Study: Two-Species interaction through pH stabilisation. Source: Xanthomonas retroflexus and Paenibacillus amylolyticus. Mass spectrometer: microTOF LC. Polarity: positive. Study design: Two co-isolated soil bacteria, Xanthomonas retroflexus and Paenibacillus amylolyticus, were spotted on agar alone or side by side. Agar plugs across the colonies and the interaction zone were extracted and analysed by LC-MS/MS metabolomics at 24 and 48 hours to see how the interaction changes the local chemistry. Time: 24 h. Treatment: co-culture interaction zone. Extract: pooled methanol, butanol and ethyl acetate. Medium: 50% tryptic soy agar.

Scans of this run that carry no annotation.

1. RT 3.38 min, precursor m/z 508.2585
(337.228 100);
(244.172 88);
(217.140 67);
(365.220 55);
(252.140 48);
(155.090 43);
(136.085 40);
(183.156 39);
(233.136 31);
(226.162 28);
(240.176 24);
(338.231 23);
(261.132 22);
(120.090 19);
(304.697 13);
(484.295 12);
(245.150 11);
(366.223 10);
(229.158 10);
(454.307 10);
(147.122 9);
(218.142 9);
(184.158 8);
(129.112 8);
(119.059 7);
(301.193 7);
(305.196 7);
(399.204 7)

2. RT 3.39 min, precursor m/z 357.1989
(216.129 100);
(202.113 91);
(159.073 42);
(145.057 34);
(143.102 27);
(99.054 26);
(217.133 19);
(123.127 16);
(115.049 14);
(324.218 13);
(197.135 11);
(203.117 10);
(228.128 7);
(102.101 7);
(242.144 7);
(156.110 7);
(227.143 6);
(101.032 5);
(160.076 5);
(245.156 5);
(250.151 4)

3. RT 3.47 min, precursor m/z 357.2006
(202.115 100);
(216.130 95);
(143.103 33);
(159.074 31);
(145.058 21);
(99.054 16);
(217.133 13);
(123.125 13);
(115.050 12);
(324.219 10);
(245.156 8);
(228.131 8);
(203.117 7);
(242.144 6);
(102.101 6);
(227.149 5);
(184.137 4);
(176.103 4);
(250.153 4)

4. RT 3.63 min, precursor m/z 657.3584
(360.195 100);
(263.145 48);
(361.198 20);
(199.150 13);
(264.148 7);
(171.157 7);
(197.134 3);
(298.215 3);
(362.201 2);
(195.118 2);
(296.199 2);
(459.260 2);
(169.141 2);
(200.154 2);
(280.204 2);
(395.267 1);
(167.123 1);
(324.197 1)

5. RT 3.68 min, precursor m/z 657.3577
(360.195 100);
(263.145 52);
(361.198 20);
(199.151 14);
(264.147 7);
(171.158 7);
(197.134 5);
(217.140 4);
(226.158 4);
(362.199 3);
(227.107 3);
(296.199 3);
(195.118 2);
(169.139 2);
(298.209 2);
(342.195 2);
(459.265 2);
(280.202 2);
(200.151 1)

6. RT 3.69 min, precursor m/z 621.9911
(540.008 100);
(477.988 38);
(558.018 34);
(393.973 21);
(233.169 20);
(415.977 20);
(318.184 20);
(331.959 19);
(351.963 18);
(475.998 18);
(261.166 17);
(413.982 17);
(455.990 15);
(289.952 13);
(189.095 12);
(541.008 12);
(559.020 10);
(274.939 10);
(211.146 9);
(267.949 9);
(457.989 9);
(287.951 9);
(290.934 8);
(269.947 8);
(120.091 8);
(353.952 8);
(333.954 7);
(155.089 7)

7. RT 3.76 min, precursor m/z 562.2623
(263.144 100);
(226.161 48);
(373.228 22);
(536.290 22);
(120.091 21);
(264.148 20);
(326.173 19);
(389.217 17);
(181.107 13);
(217.140 13);
(245.138 13);
(129.112 13);
(279.180 13);
(197.138 12);
(169.143 11);
(537.289 11);
(303.177 10);
(374.221 10);
(355.213 10);
(209.101 9);
(227.165 8);
(244.137 8);
(327.183 8);
(216.128 7);
(261.126 7);
(417.217 7);
(292.173 6);
(371.213 6)

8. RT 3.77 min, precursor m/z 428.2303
(298.182 100);
(199.117 71);
(397.245 62);
(263.145 60);
(202.112 50);
(197.135 48);
(169.141 46);
(171.122 42);
(296.199 39);
(284.689 38);
(280.171 28);
(285.188 20);
(184.140 20);
(369.252 17);
(299.186 15);
(398.247 11);
(360.195 10);
(395.261 10);
(264.150 8);
(234.163 7);
(145.058 7);
(236.148 7);
(367.265 7);
(143.103 7);
(123.126 7);
(379.240 7);
(268.206 7);
(297.201 7)

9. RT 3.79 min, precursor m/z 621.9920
(540.006 100);
(477.989 58);
(393.977 31);
(331.958 30);
(558.021 26);
(541.008 23);
(413.983 23);
(475.993 22);
(455.988 19);
(415.975 18);
(289.949 16);
(351.964 16);
(457.987 12);
(126.001 12);
(329.964 11);
(290.933 11);
(269.941 10);
(478.988 9);
(245.942 9);
(311.950 9);
(353.956 8);
(274.940 8);
(287.950 8);
(233.172 8);
(291.944 7);
(120.089 7);
(352.948 7);
(318.182 7)

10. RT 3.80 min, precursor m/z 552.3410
(229.160 100);
(211.151 47);
(183.155 24);
(230.164 11);
(324.233 6);
(212.154 6);
(306.222 5);
(342.240 4);
(184.160 3);
(439.290 2);
(255.175 2);
(421.282 2);
(126.066 2);
(307.222 1);
(263.142 1);
(296.234 1);
(325.235 1);
(278.226 1);
(244.134 1);
(231.165 1);
(209.101 1);
(181.106 1);
(308.200 1)

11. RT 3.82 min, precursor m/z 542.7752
(263.145 100);
(360.194 59);
(230.118 32);
(197.132 25);
(296.202 22);
(169.141 21);
(331.162 21);
(298.183 20);
(264.147 18);
(361.196 13);
(195.085 12);
(297.199 7);
(369.250 7);
(379.233 7);
(231.117 6);
(266.130 6);
(119.090 6);
(199.122 5);
(282.185 5);
(129.113 5);
(217.142 5);
(509.264 5);
(395.265 5);
(527.274 5);
(397.254 4);
(332.160 4)

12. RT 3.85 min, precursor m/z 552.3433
(229.161 100);
(211.151 39);
(183.156 21);
(230.164 10);
(324.232 6);
(306.222 4);
(212.155 4);
(342.242 3);
(184.158 2);
(325.234 2);
(439.290 2);
(231.166 2);
(244.135 1);
(98.070 1);
(421.282 1);
(308.204 1);
(278.228 1);
(307.222 1)

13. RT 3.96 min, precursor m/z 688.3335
(169.140 100);
(338.138 87);
(409.212 56);
(437.204 55);
(197.132 19);
(116.080 19);
(438.207 17);
(155.090 16);
(410.231 14);
(339.138 14);
(310.214 11);
(170.146 10);
(573.315 9);
(367.238 9);
(385.219 8);
(336.207 8);
(574.314 8);
(302.154 7);
(282.222 7);
(320.131 7);
(556.293 7);
(263.145 7);
(388.745 7);
(217.140 6);
(241.085 6);
(393.227 6);
(244.135 6);
(411.239 6)

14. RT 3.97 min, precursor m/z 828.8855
(341.185 100);
(244.134 45);
(226.125 24);
(434.204 20);
(342.187 20);
(395.232 14);
(209.101 11);
(526.268 10);
(673.342 10);
(323.175 9);
(406.209 8);
(531.257 7);
(245.137 7);
(435.204 7);
(436.258 6);
(278.156 6);
(377.217 5);
(263.145 5);
(115.096 5);
(198.132 5);
(181.103 5);
(296.165 4);
(227.123 4);
(367.238 4);
(527.272 4);
(674.341 4);
(645.345 4);
(644.347 4)

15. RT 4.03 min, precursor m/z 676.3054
(263.144 100);
(226.162 32);
(264.147 19);
(217.141 14);
(245.133 14);
(326.174 12);
(376.172 12);
(209.098 12);
(120.091 11);
(166.094 10);
(389.215 10);
(129.110 9);
(201.114 9);
(181.105 8);
(169.139 7);
(229.109 7);
(377.173 7);
(197.135 7);
(489.240 6);
(431.221 6);
(199.118 5);
(373.224 5);
(358.160 5);
(360.191 4);
(361.224 4);
(136.086 4);
(401.224 4);
(371.210 4)

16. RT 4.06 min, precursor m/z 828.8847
(341.185 100);
(244.135 45);
(226.126 28);
(434.205 22);
(342.186 18);
(526.267 12);
(395.230 12);
(209.100 11);
(673.340 11);
(323.176 10);
(406.212 9);
(245.136 7);
(531.258 7);
(674.344 6);
(296.166 6);
(198.131 5);
(263.141 5);
(115.095 5);
(435.206 5);
(645.340 5);
(436.253 5);
(367.237 5);
(181.104 5);
(278.156 4);
(532.255 4);
(644.339 4);
(360.194 3);
(217.141 3)

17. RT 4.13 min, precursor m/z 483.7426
(263.145 100);
(296.201 85);
(197.135 79);
(169.142 74);
(360.195 45);
(381.215 43);
(395.265 41);
(310.144 35);
(409.212 34);
(297.205 18);
(393.251 18);
(140.078 17);
(264.146 17);
(292.134 16);
(294.185 15);
(361.199 13);
(311.148 13);
(367.277 13);
(266.119 12);
(198.139 11);
(396.270 11);
(365.254 10);
(185.097 9);
(184.145 8);
(170.143 7);
(171.152 6);
(167.091 5);
(213.093 5)

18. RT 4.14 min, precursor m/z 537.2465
(263.144 100);
(226.161 54);
(129.112 46);
(217.140 35);
(169.142 30);
(245.134 29);
(389.196 25);
(240.141 22);
(136.085 19);
(306.222 18);
(120.091 17);
(264.151 16);
(258.151 15);
(197.134 14);
(326.175 13);
(376.172 13);
(181.134 13);
(371.194 12);
(233.120 11);
(195.118 11);
(274.163 11);
(502.260 10);
(355.202 9);
(215.127 9);
(361.217 8);
(241.130 8);
(313.193 8);
(227.155 8)

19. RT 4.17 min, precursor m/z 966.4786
(360.195 100);
(263.145 21);
(361.199 21);
(409.210 18);
(508.280 17);
(381.214 7);
(509.277 5);
(480.283 5);
(410.214 4);
(310.144 4);
(169.142 4);
(264.144 3);
(197.132 3);
(607.347 3);
(459.259 2);
(296.202 2);
(362.197 2);
(292.134 2);
(268.213 2);
(382.215 2);
(411.220 1);
(395.263 1);
(195.120 1);
(608.352 1);
(579.341 1)

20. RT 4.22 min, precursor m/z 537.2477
(263.144 100);
(226.161 58);
(129.113 36);
(240.141 25);
(217.141 24);
(169.142 22);
(245.135 22);
(197.134 22);
(120.091 21);
(264.150 21);
(136.084 18);
(326.174 17);
(389.199 14);
(258.148 14);
(371.193 13);
(195.121 11);
(166.096 10);
(241.127 10);
(355.192 9);
(306.225 9);
(376.175 8);
(372.180 8);
(360.199 8);
(181.117 7);
(486.247 7);
(227.162 7);
(261.119 7);
(213.131 7)

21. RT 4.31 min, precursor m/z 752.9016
(360.196 100);
(263.144 52);
(361.197 20);
(264.147 9);
(211.150 6);
(638.353 4);
(308.202 4);
(362.201 3);
(183.155 3);
(409.248 3);
(537.305 3);
(197.137 2);
(195.120 2);
(391.231 2);
(126.065 2);
(296.199 2);
(415.739 2);
(459.261 2);
(620.339 2);
(424.753 1);
(230.118 1);
(650.392 1);
(169.144 1);
(733.429 1);
(265.152 1);
(298.185 1);
(474.285 1);
(395.266 1)

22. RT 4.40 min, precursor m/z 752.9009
(360.196 100);
(263.145 52);
(361.199 19);
(264.148 7);
(195.118 5);
(638.351 5);
(308.200 4);
(211.151 4);
(409.246 3);
(197.135 3);
(362.203 3);
(620.339 3);
(183.156 3);
(296.201 2);
(126.064 2);
(169.140 2);
(424.752 2);
(391.236 2);
(415.747 2);
(537.304 2);
(421.284 2);
(639.355 2);
(650.394 2);
(522.330 2);
(397.245 1);
(610.363 1);
(312.197 1);
(523.295 1)

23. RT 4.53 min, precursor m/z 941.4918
(292.135 100);
(421.176 64);
(136.085 38);
(181.104 24);
(441.309 24);
(275.107 20);
(231.178 19);
(211.151 19);
(422.170 16);
(293.132 16);
(324.228 16);
(197.136 15);
(169.140 15);
(310.215 12);
(617.291 12);
(258.109 11);
(264.139 9);
(730.376 9);
(559.329 9);
(326.174 8);
(615.873 8);
(183.155 8);
(616.371 7);
(360.192 6);
(437.208 6);
(442.312 6);
(311.216 6);
(325.238 5)

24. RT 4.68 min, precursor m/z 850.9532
(437.206 100);
(409.211 59);
(169.141 57);
(231.177 51);
(338.138 51);
(441.308 36);
(183.156 27);
(211.152 27);
(550.287 25);
(438.211 23);
(324.234 20);
(197.135 16);
(410.218 15);
(607.311 13);
(339.142 12);
(510.803 11);
(517.815 10);
(442.313 10);
(461.273 9);
(615.877 9);
(551.293 8);
(310.214 8);
(616.864 7);
(711.397 7);
(630.847 7);
(232.179 7);
(404.737 7);
(683.398 6)

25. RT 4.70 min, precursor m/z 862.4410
(437.205 100);
(169.140 88);
(338.138 71);
(409.210 64);
(231.177 62);
(211.150 55);
(183.155 44);
(550.288 31);
(441.310 30);
(324.233 26);
(197.135 25);
(438.210 21);
(339.143 18);
(649.816 16);
(742.452 16);
(500.297 15);
(741.952 14);
(812.968 13);
(650.318 13);
(155.089 13);
(461.278 12);
(310.217 12);
(651.872 12);
(551.297 12);
(367.234 12);
(410.221 11);
(499.288 11);
(754.897 11)

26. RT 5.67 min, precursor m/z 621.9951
(540.007 100);
(477.992 39);
(558.017 30);
(393.971 29);
(413.981 21);
(475.992 20);
(455.988 20);
(415.974 15);
(287.954 14);
(331.958 14);
(269.945 12);
(290.931 12);
(541.007 12);
(329.962 10);
(245.941 10);
(351.965 9);
(373.968 9);
(267.947 9);
(349.966 8);
(289.953 8);
(311.950 7);
(333.957 7);
(274.937 7);
(309.956 7)

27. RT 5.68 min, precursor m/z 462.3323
(362.273 100);
(266.181 44);
(219.181 38);
(363.276 23);
(322.244 12);
(306.207 7);
(220.185 6);
(202.113 6);
(102.101 5)

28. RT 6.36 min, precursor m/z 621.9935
(540.005 100);
(477.989 39);
(393.972 35);
(558.016 35);
(475.994 22);
(455.986 21);
(331.960 19);
(289.947 18);
(415.976 18);
(413.978 15);
(269.941 13);
(290.932 13);
(291.938 12);
(373.969 12);
(245.947 10);
(311.959 10);
(351.964 9);
(349.965 9);
(457.980 9);
(391.978 9);
(494.004 8);
(329.959 8)

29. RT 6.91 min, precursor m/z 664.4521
(251.077 100);
(279.106 45);
(223.082 43);
(523.471 15);
(195.089 10);
(252.080 9);
(280.111 6);
(167.093 6);
(233.066 5);
(224.086 5);
(524.474 5);
(179.091 5)

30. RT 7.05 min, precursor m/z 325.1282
(195.087 100);
(167.093 98);
(205.074 64);
(223.081 61);
(178.084 56);
(179.090 35);
(177.078 31);
(233.068 26);
(152.070 22);
(194.078 16);
(224.085 15);
(196.091 15);
(206.077 14);
(165.079 14);
(166.083 11);
(168.098 11);
(176.069 10);
(105.044 8);
(180.095 8);
(234.070 4);
(251.103 4);
(129.075 4);
(204.098 3);
(192.098 2);
(169.079 2);
(153.072 2);
(145.038 2)
